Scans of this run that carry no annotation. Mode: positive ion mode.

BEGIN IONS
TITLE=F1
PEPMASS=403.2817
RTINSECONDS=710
101.0107 8
107.0887 7
129.0276 6
133.0619 19
134.9857 7
154.0216 7
155.0570 6
155.9915 7
156.9812 6
170.9802 7
171.0062 11
177.1242 6
185.0935 6
189.1221 6
197.0265 6
203.1077 8
203.1358 7
209.1520 6
214.0936 6
223.0919 9
235.0769 9
240.9802 6
254.1776 7
254.9292 6
256.9963 6
271.2870 6
274.1494 7
282.0918 7
299.1826 8
317.0945 6
337.2078 9
338.2156 7
360.3261 6
401.1464 6
401.1981 6
403.2805 100
END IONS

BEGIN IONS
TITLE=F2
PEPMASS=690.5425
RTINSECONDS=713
143.9851 3
149.0958 2
155.0149 3
157.0907 2
166.0928 2
213.1030 2
215.1827 2
237.1232 2
244.9429 3
247.0691 2
263.1348 2
304.2787 2
309.1664 3
315.1365 3
329.2143 3
334.2684 3
335.1647 2
337.1769 2
337.2782 4
358.2740 2
374.1235 2
375.1416 2
385.2236 2
403.2679 2
409.2808 2
428.2964 2
437.2363 2
468.2420 3
524.1423 3
671.8812 2
672.5355 8
673.5438 7
674.5463 2
683.1348 2
687.4224 2
690.5419 100
END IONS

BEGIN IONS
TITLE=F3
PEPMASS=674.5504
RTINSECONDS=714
93.0683 4
148.1169 3
163.1447 3
184.0692 3
206.1131 3
219.0636 3
224.0995 4
233.1153 4
245.1079 3
269.1925 3
293.1246 6
295.1270 5
299.2342 4
311.1338 4
321.2315 4
322.2013 4
327.2239 4
341.3045 3
343.0989 3
357.2880 6
366.9076 4
373.1937 3
376.2982 4
383.7154 3
393.2551 3
403.2802 9
448.3918 3
461.3470 3
494.9313 4
534.4363 3
552.0267 3
562.3302 3
606.9330 3
656.5422 9
672.3250 3
674.5485 100
END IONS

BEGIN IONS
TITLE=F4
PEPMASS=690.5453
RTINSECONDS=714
147.1195 2
198.0798 2
208.9623 4
209.0887 2
222.1044 3
224.1590 2
233.1912 3
235.1470 3
237.1233 2
253.1835 4
279.9758 3
309.1035 2
309.1909 3
310.1878 2
335.1085 3
337.2641 4
339.2182 2
349.2009 2
367.2808 2
376.3029 3
403.2831 4
427.4084 2
439.2171 3
457.9931 2
461.2787 2
463.3558 2
495.3559 2
511.3474 3
522.0233 2
643.3586 2
672.5298 10
673.5461 4
673.6864 2
686.4015 3
688.2064 3
690.5444 100
END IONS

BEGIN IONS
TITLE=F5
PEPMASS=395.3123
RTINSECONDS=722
98.0934 13
99.0109 13
132.0504 13
133.1009 13
145.0139 18
145.0989 12
148.1194 14
149.0589 14
153.0291 14
154.0589 13
159.1128 12
166.0545 13
173.0947 13
174.9880 17
175.1090 13
181.0443 13
185.1387 13
197.1298 13
200.9945 14
203.0158 21
203.1786 15
205.1668 13
213.0886 16
230.0180 12
279.2779 14
285.0475 13
294.1772 13
303.2598 14
327.1476 12
335.1795 13
349.2354 34
353.2317 14
355.2219 13
355.3905 13
393.2154 28
395.3130 100
END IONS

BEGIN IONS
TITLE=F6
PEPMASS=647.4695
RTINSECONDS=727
121.0668 10
123.1181 9
142.9449 9
150.0587 9
173.0843 8
187.1130 9
237.1553 9
247.2382 10
257.0986 8
267.2265 8
268.8145 9
272.9891 8
278.1763 8
293.2133 10
321.2318 12
324.2528 8
326.1383 9
334.1634 9
338.1065 11
366.6528 9
378.2791 8
381.3054 8
381.9461 9
393.2476 9
397.2912 12
398.0395 8
399.3135 8
437.2119 9
452.2645 8
484.9662 10
489.3711 9
523.2923 9
564.4396 11
597.5823 9
645.5622 12
647.4697 100
END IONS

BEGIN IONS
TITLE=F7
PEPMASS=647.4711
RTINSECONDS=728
126.0757 10
142.9425 13
150.0513 15
155.0101 21
157.1009 11
163.0078 13
173.0399 10
176.1522 13
182.0737 12
184.9009 15
199.0210 11
232.1060 12
235.0924 14
247.1382 11
256.9551 12
262.2491 11
273.0942 11
292.2305 11
301.1429 12
303.9567 13
304.3138 11
309.0514 10
321.2330 20
325.2199 11
329.2255 12
349.2606 11
357.2442 10
381.0880 13
487.2184 10
510.4538 13
540.6675 10
583.4279 10
602.4269 12
615.2574 11
627.4859 11
647.4698 100
END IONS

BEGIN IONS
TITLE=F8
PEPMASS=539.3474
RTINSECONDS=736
109.1088 17
118.0845 15
119.8776 16
136.0824 14
140.0719 14
142.0262 29
147.1146 15
149.0716 14
152.0790 18
155.0075 15
163.1092 14
185.0683 14
192.1079 16
193.1259 19
195.0311 15
224.0817 18
248.0106 16
296.0860 15
298.1143 15
315.0968 16
322.9546 15
362.3036 14
371.1728 14
394.0794 15
394.2755 45
396.2170 14
422.3072 24
431.1314 14
458.3863 15
466.2142 15
482.3474 16
483.2209 15
525.5587 16
536.3077 25
537.4440 17
539.3509 100
END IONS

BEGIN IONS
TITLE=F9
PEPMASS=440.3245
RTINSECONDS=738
98.9575 7
115.0798 6
123.0783 7
132.9943 6
139.1115 6
140.0652 16
147.9790 7
154.9866 6
157.0310 6
158.0326 37
160.0486 11
179.0606 6
187.1454 9
189.9978 6
191.0030 6
200.9998 6
205.0841 6
215.0311 6
219.1476 6
233.1425 6
268.0814 6
269.2250 6
273.2220 6
284.2391 6
302.2883 6
305.1358 9
305.2753 13
313.8745 7
315.1638 8
323.1045 6
363.0871 6
369.2006 6
399.1632 6
407.3328 9
438.5099 7
440.3217 100
END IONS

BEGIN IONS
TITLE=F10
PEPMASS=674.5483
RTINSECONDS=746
126.0198 6
137.9299 6
139.0668 6
140.0671 6
157.1007 6
158.9974 7
169.0338 7
181.1146 6
185.0467 6
194.0468 6
207.1311 6
231.0712 6
243.8243 7
299.2101 6
303.2187 9
321.2376 13
327.1654 6
332.2473 7
343.2273 10
345.2522 6
347.3049 6
351.1686 7
351.2783 18
354.3232 7
360.0936 7
376.2951 6
379.2839 6
380.2616 6
386.3051 6
439.0213 6
513.3578 6
606.0078 6
640.0956 7
656.5952 10
657.5397 7
674.5467 100
END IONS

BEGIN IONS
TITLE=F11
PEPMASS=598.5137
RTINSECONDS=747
95.0520 6
107.0887 6
111.1143 7
117.1038 6
145.1010 7
149.0958 7
162.0090 6
162.9097 6
173.1366 8
184.8867 7
201.0168 7
202.9859 8
214.0907 7
247.0942 7
261.1363 7
295.1154 7
297.1123 7
311.9266 7
317.1617 8
330.0228 7
340.2917 6
343.2251 8
349.3198 7
405.1374 6
409.2366 6
452.3835 6
453.1860 6
463.2360 7
481.3699 7
502.2457 7
551.3815 6
580.5054 22
581.5128 9
595.4221 7
596.5225 8
598.5172 100
END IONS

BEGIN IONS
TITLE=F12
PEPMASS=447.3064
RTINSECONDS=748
91.0562 11
133.1031 6
148.0733 7
149.1273 7
151.0739 10
165.0927 9
167.0754 6
167.0960 7
168.1021 6
175.1149 7
182.1057 7
183.0458 7
202.0439 7
208.0981 10
231.0803 6
251.1066 6
274.8311 6
289.2036 8
311.9723 6
325.1479 7
327.2553 7
339.2292 6
352.2832 7
353.1493 8
376.2719 6
379.2506 7
381.0721 6
385.3524 6
387.2833 9
388.2850 7
396.2288 6
409.1320 7
418.2243 6
430.3414 7
445.3621 8
447.3077 100
END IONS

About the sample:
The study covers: Homo sapiens, Rattus norvegicus
MS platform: maXis
Preparation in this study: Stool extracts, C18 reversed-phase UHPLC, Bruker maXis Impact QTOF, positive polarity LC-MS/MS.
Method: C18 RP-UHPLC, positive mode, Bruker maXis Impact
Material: stool
Dataset: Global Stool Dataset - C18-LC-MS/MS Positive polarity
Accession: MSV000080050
